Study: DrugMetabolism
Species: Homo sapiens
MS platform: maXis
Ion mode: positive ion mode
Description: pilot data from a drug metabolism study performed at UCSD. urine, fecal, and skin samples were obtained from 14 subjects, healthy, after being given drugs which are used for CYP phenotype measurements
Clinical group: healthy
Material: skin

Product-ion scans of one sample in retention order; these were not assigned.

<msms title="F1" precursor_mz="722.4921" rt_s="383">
<mass>663.454 664.457 607.393 551.331 608.396 685.437 495.264 665.463 552.336 439.206 496.268 686.439 175.131 117.086 609.399 553.327 383.144 663.365 440.202 291.217 666.465 99.077 327.079 497.268</mass>
<ab>1.000 0.478 0.289 0.180 0.127 0.125 0.118 0.096 0.066 0.060 0.055 0.034 0.033 0.032 0.025 0.020 0.018 0.018 0.015 0.013 0.011 0.011 0.010 0.010</ab>
</msms>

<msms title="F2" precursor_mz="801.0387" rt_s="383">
<mass>801.039 186.123 244.164 117.087 505.336 447.294 215.144 175.131 273.187 302.207 157.101 563.381 737.504 389.254 621.415 679.461 233.173 101.091 185.113 157.118 331.227 99.076 795.545 115.071 360.250 561.365 619.406 87.039 445.282 503.318 177.117 390.257 291.213 564.382 302.703 206.137</mass>
<ab>1.000 0.514 0.449 0.407 0.369 0.327 0.317 0.315 0.305 0.296 0.275 0.255 0.249 0.248 0.247 0.219 0.210 0.183 0.179 0.176 0.157 0.155 0.150 0.146 0.136 0.136 0.133 0.114 0.114 0.109 0.106 0.101 0.101 0.099 0.097 0.094</ab>
</msms>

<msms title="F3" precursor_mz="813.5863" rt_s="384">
<mass>813.585 186.123 679.460 244.163 737.499 447.294 117.089 563.379 564.380 652.583 99.077 561.359 302.209 215.143 87.037 360.250 738.524 809.613 389.252 273.185 115.073 621.413 654.622 505.338 811.622 81.024 233.171 302.706 506.343 795.535</mass>
<ab>1.000 0.619 0.584 0.364 0.334 0.315 0.310 0.269 0.269 0.261 0.250 0.234 0.231 0.223 0.220 0.220 0.220 0.212 0.206 0.198 0.190 0.190 0.190 0.179 0.168 0.163 0.163 0.163 0.163 0.163</ab>
</msms>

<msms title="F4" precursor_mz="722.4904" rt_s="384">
<mass>663.454 664.458 607.392 551.329 495.267 685.437 608.398 665.459 552.334 439.206 496.270 686.438 383.138 175.133 609.400 553.332 117.087 666.467 233.174 327.075 115.071</mass>
<ab>1.000 0.469 0.324 0.209 0.166 0.151 0.113 0.086 0.072 0.059 0.048 0.033 0.028 0.021 0.020 0.019 0.017 0.017 0.016 0.014 0.013</ab>
</msms>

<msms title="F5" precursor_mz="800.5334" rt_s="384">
<mass>800.537 186.123 215.144 244.165 117.088 679.461 175.130 233.174 389.251 273.186 621.417 563.377 505.333 447.294 737.505 302.205 101.093 795.538 157.099 157.117 81.027 99.076 214.136 561.365 622.419 735.486 206.136 159.135 115.070 796.547 738.509 302.714 503.319 360.248 445.276 793.540</mass>
<ab>1.000 0.389 0.389 0.305 0.276 0.274 0.253 0.241 0.228 0.222 0.205 0.203 0.194 0.190 0.180 0.171 0.134 0.124 0.114 0.109 0.094 0.093 0.087 0.082 0.081 0.081 0.077 0.076 0.073 0.073 0.072 0.071 0.070 0.070 0.070 0.069</ab>
</msms>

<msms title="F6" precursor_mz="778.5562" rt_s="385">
<mass>117.087 233.177 115.071 175.131 87.038 99.076 204.158 371.103 291.221 101.093 355.065 157.116 429.081 776.524 137.103 503.102 233.120 195.144 166.124 357.071 282.204 309.230 737.507 496.334 663.452 607.397 299.058 505.336 775.590 429.982 430.084 664.489 433.207 125.133 341.022 349.268</mass>
<ab>1.000 0.896 0.483 0.460 0.337 0.323 0.297 0.290 0.273 0.270 0.263 0.253 0.247 0.227 0.223 0.223 0.210 0.203 0.200 0.200 0.197 0.180 0.180 0.170 0.170 0.167 0.150 0.150 0.143 0.140 0.140 0.140 0.137 0.130 0.130 0.130</ab>
</msms>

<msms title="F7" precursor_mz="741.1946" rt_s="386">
<mass>299.062 429.087 503.106 239.094 359.026 117.086 355.066 300.064 504.109 167.052 505.111 438.283 737.601 506.103 612.411 415.027 267.177 225.045 562.521 281.050 356.076 175.128 273.190 679.448 687.155 739.564 240.089 430.089 467.322 738.596 149.040 360.032 115.071 299.029 233.182 364.248</mass>
<ab>1.000 0.547 0.386 0.305 0.238 0.233 0.231 0.218 0.215 0.204 0.202 0.195 0.182 0.179 0.179 0.175 0.170 0.150 0.150 0.148 0.148 0.135 0.126 0.126 0.123 0.123 0.121 0.121 0.121 0.121 0.117 0.117 0.114 0.110 0.108 0.103</ab>
</msms>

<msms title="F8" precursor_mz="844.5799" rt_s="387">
<mass>844.581 841.919 842.570 157.124 840.664 273.186 842.252 841.099 842.103 815.564 293.207 841.570 793.353 838.235 445.274 590.343 214.136 185.115 633.379 177.121 231.156 543.042 737.501 476.319 262.207 680.470 115.071 542.366 795.579 523.246 716.626 764.532 810.466 201.117 842.643 179.119</mass>
<ab>1.000 0.120 0.116 0.087 0.079 0.072 0.071 0.067 0.062 0.056 0.055 0.055 0.054 0.052 0.050 0.050 0.046 0.044 0.044 0.042 0.042 0.042 0.042 0.040 0.039 0.039 0.037 0.037 0.037 0.036 0.036 0.036 0.036 0.035 0.035 0.033</ab>
</msms>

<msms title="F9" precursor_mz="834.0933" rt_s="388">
<mass>215.145 273.186 173.075 505.337 244.163 186.122 233.176 621.424 115.072 331.230 117.088 214.138 830.062 175.130 99.076 831.627 302.208 157.119 301.198 101.094 157.102 87.038 737.504 177.115 831.569 331.728 679.457 291.221 503.319 389.250 735.504 173.122 795.543 185.114 622.420 447.292</mass>
<ab>1.000 0.997 0.951 0.809 0.705 0.698 0.632 0.632 0.618 0.618 0.611 0.604 0.545 0.531 0.528 0.518 0.510 0.503 0.493 0.483 0.438 0.434 0.389 0.382 0.378 0.375 0.358 0.344 0.344 0.330 0.323 0.306 0.302 0.295 0.295 0.278</ab>
</msms>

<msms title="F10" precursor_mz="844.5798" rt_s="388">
<mass>844.581 841.583 842.603 842.103 175.133 841.914 117.087 99.077 115.071 108.084 841.247 842.252 389.295 843.074 679.456 255.158 509.409 203.156 675.400 682.645 359.746 371.177 439.312 541.397 272.178 289.152 279.228 291.720 505.225 227.141 242.193 251.012 425.284 671.503 224.169 242.025</mass>
<ab>1.000 0.099 0.076 0.073 0.055 0.055 0.040 0.033 0.032 0.028 0.027 0.024 0.023 0.022 0.022 0.020 0.020 0.019 0.018 0.018 0.018 0.018 0.018 0.018 0.017 0.017 0.017 0.017 0.017 0.016 0.016 0.016 0.016 0.016 0.016 0.016</ab>
</msms>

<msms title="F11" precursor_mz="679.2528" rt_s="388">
<mass>365.137 337.105 366.141 496.331 380.247 677.497 338.100 409.263 137.105 664.446 467.306 157.102 228.822 448.298 675.504 371.242 467.803 663.448 99.075 339.112 215.143 166.128 305.866 545.393 562.393 676.473 133.083 497.278 563.387 186.126 325.236 481.197 612.436 267.180 408.253 160.140</mass>
<ab>1.000 0.441 0.210 0.082 0.057 0.051 0.050 0.050 0.048 0.042 0.041 0.038 0.033 0.033 0.032 0.031 0.031 0.031 0.030 0.029 0.027 0.027 0.027 0.027 0.025 0.025 0.025 0.024 0.023 0.022 0.022 0.022 0.022 0.022 0.022 0.021</ab>
</msms>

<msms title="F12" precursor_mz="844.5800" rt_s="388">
<mass>844.581 842.598 841.586 842.095 186.120 117.087 841.921 157.119 244.170 795.535 737.495 841.141 175.127 365.136 231.153 843.074 349.255 621.415 841.090 842.535 224.111 505.344 331.719 563.379 215.146 825.896 177.116 206.141 214.144 272.185 833.556 159.134 783.518 505.888 514.363 679.456</mass>
<ab>1.000 0.124 0.060 0.060 0.035 0.025 0.023 0.019 0.019 0.019 0.016 0.016 0.015 0.015 0.015 0.015 0.015 0.014 0.014 0.014 0.014 0.013 0.013 0.013 0.012 0.012 0.011 0.011 0.011 0.011 0.011 0.011 0.011 0.010 0.010 0.010</ab>
</msms>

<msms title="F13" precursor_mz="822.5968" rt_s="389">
<mass>117.087 175.130 233.171 137.104 204.155 99.075 101.092 115.071 157.118 262.194 291.221 108.083 166.126 118.091 349.256 425.314 407.303 195.148 291.717 159.135 87.038 224.163 173.116 292.223 176.134 483.359 231.159 387.299 320.236 234.175 271.201 541.406 820.062 235.156 309.224 523.383</mass>
<ab>1.000 0.917 0.867 0.507 0.397 0.383 0.359 0.356 0.355 0.346 0.327 0.298 0.276 0.211 0.195 0.195 0.194 0.191 0.189 0.180 0.161 0.155 0.129 0.125 0.110 0.107 0.106 0.078 0.076 0.075 0.073 0.073 0.073 0.072 0.072 0.072</ab>
</msms>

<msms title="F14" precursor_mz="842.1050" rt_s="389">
<mass>842.097 117.086 563.396 563.371 447.300 390.261 621.411 561.361 175.131 456.260 505.342 444.019 667.512 485.345 235.196 796.546 347.245 796.034 839.553 310.210 195.148 389.242 839.621 549.395 735.429 677.490</mass>
<ab>1.000 0.842 0.493 0.418 0.397 0.384 0.384 0.377 0.363 0.322 0.301 0.288 0.281 0.274 0.267 0.267 0.260 0.260 0.253 0.247 0.240 0.240 0.240 0.226 0.226 0.219</ab>
</msms>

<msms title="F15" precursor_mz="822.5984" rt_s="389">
<mass>175.130 233.174 117.086 291.218 166.124 262.195 108.081 157.121 204.154 87.038 115.071 137.104 101.093 349.257 320.240 99.075 195.147 599.442 118.090 367.270 541.391 146.111 159.135 291.715 258.166 176.135 378.271 407.295 309.225 533.325 465.354 657.492 349.760 483.347 253.189 88.043</mass>
<ab>1.000 0.956 0.927 0.884 0.674 0.590 0.474 0.442 0.440 0.410 0.366 0.339 0.286 0.272 0.265 0.232 0.218 0.215 0.192 0.183 0.170 0.149 0.145 0.141 0.138 0.130 0.127 0.126 0.122 0.114 0.105 0.105 0.099 0.099 0.097 0.094</ab>
</msms>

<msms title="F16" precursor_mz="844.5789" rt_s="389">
<mass>844.579 842.104 842.603 841.593 186.124 175.132 157.120 841.102 99.077 679.463 841.919 337.102 737.509 117.089 389.263 563.384 273.183 331.229 500.342 81.026 101.091 797.538 842.244 621.432 215.150 366.126 447.289 487.320 233.175 313.194 795.533 619.396 302.214 115.066 842.000 108.085</mass>
<ab>1.000 0.081 0.052 0.027 0.025 0.024 0.023 0.018 0.017 0.016 0.015 0.014 0.012 0.012 0.012 0.012 0.011 0.011 0.011 0.011 0.011 0.010 0.010 0.010 0.010 0.009 0.009 0.009 0.009 0.009 0.009 0.009 0.009 0.008 0.008 0.008</ab>
</msms>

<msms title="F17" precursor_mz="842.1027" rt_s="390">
<mass>842.103 175.133 447.302 503.323 839.625 117.085 795.551 273.185 206.138 834.085 389.275 737.497 840.583 621.418 302.708 99.077 233.168 839.054 115.072 244.165 389.244 331.213 564.379 622.412 504.328 291.215 735.489 501.298 137.099 505.331 389.772 825.932 157.111</mass>
<ab>1.000 0.544 0.465 0.428 0.406 0.392 0.392 0.387 0.364 0.359 0.350 0.350 0.286 0.272 0.258 0.253 0.240 0.240 0.235 0.226 0.226 0.217 0.207 0.203 0.198 0.194 0.194 0.189 0.184 0.184 0.180 0.175 0.171</ab>
</msms>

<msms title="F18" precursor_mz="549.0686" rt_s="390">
<mass>108.081 117.088 175.131 99.078 233.176 166.124 547.416 137.104 157.120 337.104 115.068 87.040 101.095 298.348 146.111 176.138 474.807 187.104 545.372 405.758 487.174 547.489 136.122 309.241 367.267 397.201 127.081 140.111 197.076 465.347 79.056 139.060 372.175 203.175 516.489 534.466</mass>
<ab>1.000 0.720 0.672 0.448 0.412 0.336 0.328 0.260 0.260 0.220 0.204 0.184 0.184 0.164 0.152 0.148 0.148 0.136 0.136 0.128 0.124 0.124 0.120 0.116 0.116 0.116 0.108 0.108 0.108 0.108 0.104 0.104 0.104 0.100 0.100 0.100</ab>
</msms>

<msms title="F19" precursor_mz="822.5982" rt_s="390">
<mass>175.131 233.174 117.087 291.218 262.196 108.081 137.104 166.125 204.153 115.072 99.076 157.120 101.091 87.039 349.259 291.716 195.146 320.235 425.309 176.135 258.167 599.437 367.275 215.162 159.135 292.221 483.355 541.397 273.207 387.282 118.088 224.169 231.156 347.238 542.400 350.263</mass>
<ab>1.000 0.976 0.892 0.607 0.529 0.419 0.379 0.359 0.342 0.339 0.324 0.289 0.260 0.240 0.219 0.193 0.189 0.145 0.139 0.133 0.128 0.117 0.110 0.108 0.099 0.098 0.097 0.092 0.078 0.078 0.077 0.075 0.074 0.074 0.072 0.068</ab>
</msms>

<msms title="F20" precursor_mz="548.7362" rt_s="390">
<mass>117.086 175.132 108.083 137.105 157.118 99.076 166.124 87.038 115.073 101.089 545.359 262.190 291.233 204.155 233.173 291.217 177.139 349.277 403.246 309.225 527.799 507.794 135.112 365.144 483.355 228.125 236.239 305.131 545.414 195.138 215.078 210.184 337.106 521.303 184.184 322.165</mass>
<ab>1.000 0.826 0.806 0.783 0.486 0.466 0.462 0.344 0.320 0.300 0.225 0.221 0.209 0.206 0.206 0.198 0.174 0.162 0.162 0.154 0.154 0.142 0.138 0.130 0.130 0.119 0.115 0.115 0.115 0.111 0.111 0.107 0.107 0.107 0.103 0.103</ab>
</msms>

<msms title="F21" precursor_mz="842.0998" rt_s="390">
<mass>842.095 563.384 447.292 621.414 839.624 175.132 389.260 679.461 117.089 273.189 185.117 214.139 99.074 302.212 186.122 244.171 505.332 115.073 834.096 101.091 833.589 360.244 795.530 332.234 215.167 291.224 215.142 87.041</mass>
<ab>1.000 0.840 0.620 0.578 0.572 0.567 0.508 0.508 0.503 0.492 0.433 0.422 0.380 0.374 0.369 0.358 0.353 0.342 0.326 0.321 0.321 0.305 0.289 0.278 0.273 0.273 0.267 0.262</ab>
</msms>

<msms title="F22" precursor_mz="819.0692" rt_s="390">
<mass>233.175 175.130 117.088 166.125 137.103 108.082 115.071 157.120 204.153 87.039 291.216 101.091 159.135 99.076 349.262 262.197 815.557 816.055 816.569 483.349 195.146 176.130 287.185 200.122 206.141 425.315 465.338 173.114 291.722 234.175 367.267 273.203 224.170 815.614 309.232 407.296</mass>
<ab>1.000 0.831 0.808 0.507 0.498 0.458 0.431 0.431 0.382 0.301 0.298 0.246 0.231 0.222 0.212 0.206 0.199 0.158 0.147 0.145 0.142 0.130 0.122 0.113 0.107 0.105 0.104 0.101 0.092 0.091 0.090 0.088 0.084 0.084 0.080 0.078</ab>
</msms>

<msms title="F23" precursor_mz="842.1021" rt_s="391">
<mass>842.102 186.121 302.210 447.296 157.118 157.098 115.071 175.132 679.461 117.085 738.513 244.162 621.421 839.591 233.175 505.339 737.506 215.145 735.483 273.190 839.672 101.090 795.553 836.651 619.410 387.235 99.074 563.379 506.339 108.083 680.468 795.513 833.088</mass>
<ab>1.000 0.300 0.205 0.186 0.177 0.173 0.156 0.150 0.136 0.129 0.127 0.124 0.120 0.120 0.117 0.111 0.105 0.104 0.097 0.092 0.091 0.088 0.087 0.087 0.086 0.085 0.081 0.078 0.077 0.071 0.071 0.068 0.068</ab>
</msms>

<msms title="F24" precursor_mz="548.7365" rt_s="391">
<mass>108.082 117.087 175.130 137.103 233.173 166.128 157.118 101.091 118.087 337.105 87.040 291.214 224.166 425.308 87.079 483.363 545.429 176.136 207.127 270.296 115.073 431.262 546.407 368.269 517.418 95.082 294.276 309.225 77.058 371.993 407.303 93.068 204.153 353.222 395.214 511.131</mass>
<ab>1.000 0.923 0.623 0.419 0.294 0.247 0.234 0.190 0.168 0.141 0.139 0.119 0.106 0.102 0.093 0.091 0.091 0.086 0.079 0.079 0.073 0.073 0.073 0.071 0.071 0.068 0.068 0.068 0.066 0.066 0.066 0.064 0.062 0.060 0.060 0.060</ab>
</msms>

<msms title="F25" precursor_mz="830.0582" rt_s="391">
<mass>830.056 505.335 175.129 679.461 273.185 186.121 563.372 215.144 244.166 117.088 447.296 233.173 157.119 621.418 737.502 795.549 331.223 828.550 389.258 99.076 677.446 445.274 619.395 115.072 81.026 503.319 302.207 101.090 214.136 243.158 360.247 291.219 622.424 793.532 157.103 185.114</mass>
<ab>1.000 0.472 0.463 0.458 0.453 0.446 0.424 0.412 0.402 0.382 0.359 0.270 0.264 0.257 0.254 0.237 0.233 0.228 0.218 0.217 0.211 0.207 0.205 0.200 0.195 0.188 0.182 0.182 0.176 0.161 0.156 0.149 0.143 0.140 0.139 0.133</ab>
</msms>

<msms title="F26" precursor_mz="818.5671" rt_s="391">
<mass>175.132 233.174 117.087 291.217 115.071 157.121 204.152 87.040 262.195 108.081 137.103 166.127 99.075 349.257 367.271 407.298 101.092 815.555 816.066 200.120 483.359 320.240 195.146 229.141 251.188 231.156 425.310 118.089 173.116 81.025 541.399 309.224 814.657 737.503 159.135 523.389</mass>
<ab>1.000 0.813 0.750 0.545 0.454 0.446 0.446 0.434 0.427 0.320 0.295 0.293 0.272 0.231 0.218 0.208 0.201 0.193 0.172 0.169 0.165 0.153 0.150 0.123 0.117 0.116 0.112 0.111 0.111 0.109 0.100 0.097 0.085 0.083 0.082 0.079</ab>
</msms>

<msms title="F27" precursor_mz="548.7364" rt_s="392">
<mass>108.081 175.130 117.088 137.104 233.175 166.126 115.073 99.075 157.120 87.039 176.134 291.217 173.114 425.313 309.228 79.058 101.091 204.154 118.092 367.267 337.107 298.339 133.081 251.187 408.303 493.999 545.392 483.357 159.136 545.420 349.259 488.703 145.099 146.111 233.090 231.156</mass>
<ab>1.000 0.740 0.643 0.361 0.323 0.262 0.247 0.206 0.175 0.160 0.153 0.115 0.103 0.089 0.088 0.087 0.083 0.083 0.061 0.061 0.057 0.053 0.052 0.052 0.052 0.051 0.048 0.045 0.044 0.044 0.043 0.042 0.041 0.041 0.041 0.040</ab>
</msms>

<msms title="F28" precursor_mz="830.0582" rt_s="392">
<mass>830.056 447.293 563.377 186.122 302.207 244.167 117.087 215.145 621.419 679.459 175.132 737.500 273.189 389.254 505.335 795.544 331.225 157.101 233.174 115.071 99.075 185.115 272.182 677.442 302.711 561.369 503.321 157.117 445.276 313.201 619.403 738.496 506.340 735.484 291.212 680.466</mass>
<ab>1.000 0.514 0.446 0.406 0.400 0.396 0.372 0.370 0.332 0.314 0.306 0.300 0.289 0.287 0.280 0.232 0.210 0.209 0.206 0.204 0.175 0.166 0.150 0.143 0.135 0.135 0.131 0.127 0.121 0.114 0.114 0.102 0.096 0.096 0.092 0.090</ab>
</msms>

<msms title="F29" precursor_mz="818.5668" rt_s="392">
<mass>175.131 233.174 117.086 291.215 157.120 166.125 204.154 115.071 137.103 262.196 108.081 195.148 99.076 101.091 87.039 425.310 483.349 349.259 320.238 159.137 367.272 215.162 176.134 814.642 258.162 599.431 541.389 83.079 816.058 291.718 200.120 287.185 815.566 231.160 816.562 465.348</mass>
<ab>1.000 0.783 0.770 0.490 0.449 0.448 0.410 0.351 0.317 0.315 0.284 0.244 0.239 0.239 0.222 0.184 0.169 0.143 0.141 0.139 0.139 0.130 0.122 0.118 0.118 0.108 0.103 0.093 0.091 0.087 0.084 0.084 0.081 0.079 0.077 0.072</ab>
</msms>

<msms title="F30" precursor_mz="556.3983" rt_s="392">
<mass>117.087 108.080 233.174 115.069 166.124 553.451 186.121 204.155 195.806 176.795 215.148 137.104 244.161 506.343 536.511 175.130 447.291 302.717 313.181 448.311 389.253 135.097 87.039 554.466 81.028 253.841 299.231 353.195 371.233 554.383 505.330 514.196 203.095 411.363 156.093 101.093</mass>
<ab>1.000 0.847 0.720 0.570 0.453 0.427 0.400 0.360 0.300 0.293 0.280 0.263 0.260 0.230 0.230 0.207 0.187 0.177 0.177 0.170 0.163 0.153 0.143 0.140 0.137 0.133 0.133 0.133 0.130 0.127 0.123 0.117 0.113 0.110 0.103 0.100</ab>
</msms>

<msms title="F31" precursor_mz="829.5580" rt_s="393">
<mass>829.558 244.165 186.122 175.131 273.188 117.086 215.145 563.378 302.208 447.294 621.424 233.174 115.071 679.458 505.335 737.501 331.228 157.121 157.102 795.546 389.255 360.249 738.509 99.076 291.216 101.091 564.381 313.200 619.404 506.342 185.113 680.466 81.026 264.180 793.524 445.278</mass>
<ab>1.000 0.567 0.469 0.403 0.397 0.391 0.338 0.321 0.303 0.287 0.284 0.269 0.218 0.215 0.209 0.206 0.203 0.194 0.181 0.171 0.171 0.164 0.158 0.130 0.118 0.114 0.111 0.109 0.109 0.108 0.107 0.101 0.099 0.099 0.093 0.090</ab>
</msms>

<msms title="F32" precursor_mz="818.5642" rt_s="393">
<mass>175.131 233.174 108.081 117.087 262.194 291.218 115.072 157.120 204.152 137.104 87.040 166.126 99.077 349.258 483.359 101.092 320.240 195.149 200.120 229.143 367.269 378.279 425.312 407.301 599.440 118.090 81.026 309.226 814.639 135.098 291.714 484.361 215.165 231.161 287.180 816.053</mass>
<ab>1.000 0.894 0.609 0.589 0.536 0.439 0.421 0.421 0.414 0.364 0.313 0.253 0.250 0.248 0.207 0.194 0.188 0.182 0.181 0.177 0.165 0.132 0.124 0.102 0.092 0.091 0.089 0.089 0.082 0.080 0.079 0.076 0.073 0.073 0.072 0.070</ab>
</msms>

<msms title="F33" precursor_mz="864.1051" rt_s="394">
<mass>273.186 679.460 244.167 447.293 175.128 389.266 505.335 331.231 302.207 186.120 563.374 215.142 833.583 418.292 331.733 418.795 99.076 737.496 233.173 621.417 360.254 157.103 115.074 274.193 302.708 834.603 834.079 360.756 157.125 197.114 487.320 853.610 101.091 117.088 282.194 861.284</mass>
<ab>1.000 0.940 0.808 0.771 0.679 0.654 0.645 0.632 0.598 0.541 0.525 0.519 0.516 0.494 0.487 0.447 0.415 0.399 0.396 0.396 0.374 0.358 0.333 0.330 0.314 0.292 0.289 0.274 0.261 0.258 0.251 0.251 0.248 0.248 0.245 0.239</ab>
</msms>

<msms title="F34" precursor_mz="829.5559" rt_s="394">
<mass>829.557 273.185 621.420 244.165 175.131 186.123 737.502 679.460 447.293 117.088 505.334 215.145 563.381 233.173 99.076 795.539 157.101 389.253 302.210 331.228 115.071 157.119 622.420 291.218 561.360 101.093 429.283 235.158 87.038 619.405 796.547 735.488 445.274 81.028 738.503 677.442</mass>
<ab>1.000 0.583 0.438 0.436 0.435 0.403 0.395 0.385 0.384 0.372 0.344 0.339 0.330 0.291 0.223 0.218 0.207 0.204 0.199 0.198 0.196 0.194 0.153 0.144 0.140 0.138 0.133 0.132 0.131 0.124 0.112 0.108 0.107 0.105 0.104 0.103</ab>
</msms>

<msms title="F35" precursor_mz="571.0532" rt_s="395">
<mass>571.054 569.444 569.492 563.376 193.772 204.088 365.156 203.091 247.045 166.126 233.130 411.348 185.113 233.175 327.183 233.110 219.108 157.094 535.042 213.115 248.162 331.177 312.271 155.081 421.231 425.318 328.678 299.268 339.178 405.339 569.272</mass>
<ab>1.000 0.235 0.132 0.129 0.123 0.121 0.099 0.089 0.089 0.082 0.074 0.074 0.071 0.071 0.071 0.069 0.063 0.061 0.061 0.058 0.058 0.058 0.056 0.054 0.054 0.054 0.050 0.048 0.048 0.048 0.047</ab>
</msms>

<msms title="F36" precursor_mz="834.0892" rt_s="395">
<mass>244.165 215.144 186.122 273.187 302.208 175.131 117.087 447.293 830.061 563.378 389.261 621.420 679.460 157.121 101.092 99.075 830.562 737.503 233.175 331.228 157.100 795.544 505.338 206.140 235.164 115.072 302.713 159.134 360.252 360.757 738.497 680.461 831.068 313.200 735.480 418.289</mass>
<ab>1.000 0.715 0.688 0.682 0.655 0.607 0.533 0.444 0.418 0.406 0.386 0.381 0.367 0.363 0.326 0.322 0.309 0.307 0.293 0.281 0.270 0.267 0.254 0.240 0.214 0.207 0.196 0.180 0.174 0.169 0.158 0.156 0.146 0.144 0.142 0.141</ab>
</msms>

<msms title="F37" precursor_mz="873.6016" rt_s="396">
<mass>873.592 166.125 217.110 302.218 233.188 243.124 870.127 822.876 108.092 173.008 310.249 871.128 871.592 139.082 665.507 258.199 572.890 732.942 330.227 423.308 309.284 590.401 651.951 869.650 87.031 115.075 577.061 595.376 865.871 309.213 817.677 820.531 257.171 635.018 725.402 834.604</mass>
<ab>1.000 0.251 0.190 0.168 0.158 0.151 0.140 0.133 0.122 0.115 0.115 0.115 0.115 0.111 0.108 0.104 0.104 0.104 0.097 0.097 0.093 0.093 0.093 0.093 0.090 0.086 0.086 0.086 0.086 0.082 0.082 0.082 0.079 0.079 0.079 0.079</ab>
</msms>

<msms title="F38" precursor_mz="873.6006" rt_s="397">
<mass>873.600 870.619 872.079 871.610 255.156 869.638 273.184 871.154 195.141 215.145 853.580 871.095 360.738 870.693 205.107 563.376 301.207 206.140 321.274 244.165 622.409 793.555 871.969 177.140 215.122 603.420 738.493 217.099 389.763 322.247 364.084 424.373 505.334 75.043 100.078 298.892</mass>
<ab>1.000 0.076 0.067 0.063 0.059 0.056 0.055 0.055 0.054 0.050 0.048 0.045 0.041 0.041 0.040 0.037 0.036 0.035 0.035 0.034 0.033 0.033 0.033 0.031 0.031 0.031 0.031 0.030 0.030 0.029 0.029 0.029 0.029 0.028 0.028 0.028</ab>
</msms>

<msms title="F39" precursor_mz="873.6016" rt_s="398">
<mass>873.602 871.628 871.118 117.087 870.624 186.126 621.411 871.571 871.263 445.267 447.325 108.078 332.242 795.537 871.496 99.071 318.237 338.717 796.463 846.078 737.571 870.461 177.107 235.163 262.192 599.239 728.890 866.253 563.372 189.111 83.080 291.210 313.196 325.670 361.254 613.466</mass>
<ab>1.000 0.082 0.062 0.046 0.046 0.040 0.029 0.029 0.026 0.026 0.025 0.023 0.023 0.023 0.023 0.022 0.022 0.020 0.020 0.020 0.019 0.019 0.019 0.019 0.019 0.019 0.019 0.019 0.018 0.018 0.017 0.017 0.017 0.017 0.017 0.017</ab>
</msms>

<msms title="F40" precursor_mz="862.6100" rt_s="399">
<mass>858.571 215.145 859.080 244.166 175.130 272.180 273.188 99.076 117.087 859.580 563.374 302.708 186.122 233.172 185.111 101.094 331.230 302.208 115.071 157.101 679.462 621.404 214.137 860.079 505.334 293.194 157.120 447.295 737.502 795.551 264.183 445.280 206.137 429.281 677.433 235.158</mass>
<ab>1.000 0.943 0.910 0.781 0.721 0.719 0.712 0.705 0.683 0.679 0.674 0.669 0.636 0.600 0.555 0.545 0.533 0.479 0.462 0.405 0.386 0.374 0.367 0.338 0.336 0.317 0.310 0.293 0.286 0.281 0.271 0.260 0.257 0.257 0.257 0.250</ab>
</msms>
